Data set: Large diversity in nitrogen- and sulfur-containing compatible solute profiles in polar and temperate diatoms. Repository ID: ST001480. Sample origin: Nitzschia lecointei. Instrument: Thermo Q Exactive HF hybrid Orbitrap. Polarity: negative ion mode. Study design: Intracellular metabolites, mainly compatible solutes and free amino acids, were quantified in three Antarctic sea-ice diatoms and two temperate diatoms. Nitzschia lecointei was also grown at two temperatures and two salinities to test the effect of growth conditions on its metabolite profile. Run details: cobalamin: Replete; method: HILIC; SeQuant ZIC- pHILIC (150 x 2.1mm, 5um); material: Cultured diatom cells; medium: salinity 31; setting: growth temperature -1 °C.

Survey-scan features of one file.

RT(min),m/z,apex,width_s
3.25,61.036,2.2e5,6
3.25,325.184,1.5e5,14
3.28,167.057,8.5e4,11
3.30,120.056,3.7e5,11
3.30,171.067,3.4e5,8
3.30,121.051,3.3e5,9
3.30,130.040,3.2e5,9
3.30,157.051,2.7e5,4
3.30,147.067,2.6e5,11
3.30,118.040,2.3e5,18
3.30,227.444,2.0e5,66
3.30,162.066,1.2e5,9
3.30,134.046,1.2e5,16
3.31,61.027,3.0e5,11
3.31,101.060,1.9e5,29
3.33,81.045,3.6e5,7
3.33,150.066,2.4e5,6
3.33,163.062,1.9e5,9
3.33,107.024,1.6e5,7
3.33,100.039,1.0e5,7
3.34,65.013,6.7e5,6
3.34,105.045,3.6e5,16
3.34,68.013,2.6e5,26
3.34,110.035,2.4e5,24
3.34,136.051,2.3e5,11
3.34,227.446,1.8e5,18
3.34,95.024,1.7e5,15
3.34,114.019,1.2e5,34
3.36,233.154,8.2e4,6
3.37,60.978,2.5e5,17
3.37,88.003,1.3e5,7
3.37,206.163,9.4e4,9
3.41,134.046,1.4e5,6
3.41,89.023,9.4e4,7
3.42,249.055,1.3e5,7
3.44,214.080,2.5e5,30
3.44,60.974,1.9e5,25
3.47,61.010,1.8e5,9
3.48,121.051,2.6e5,6
3.48,122.035,1.2e5,16
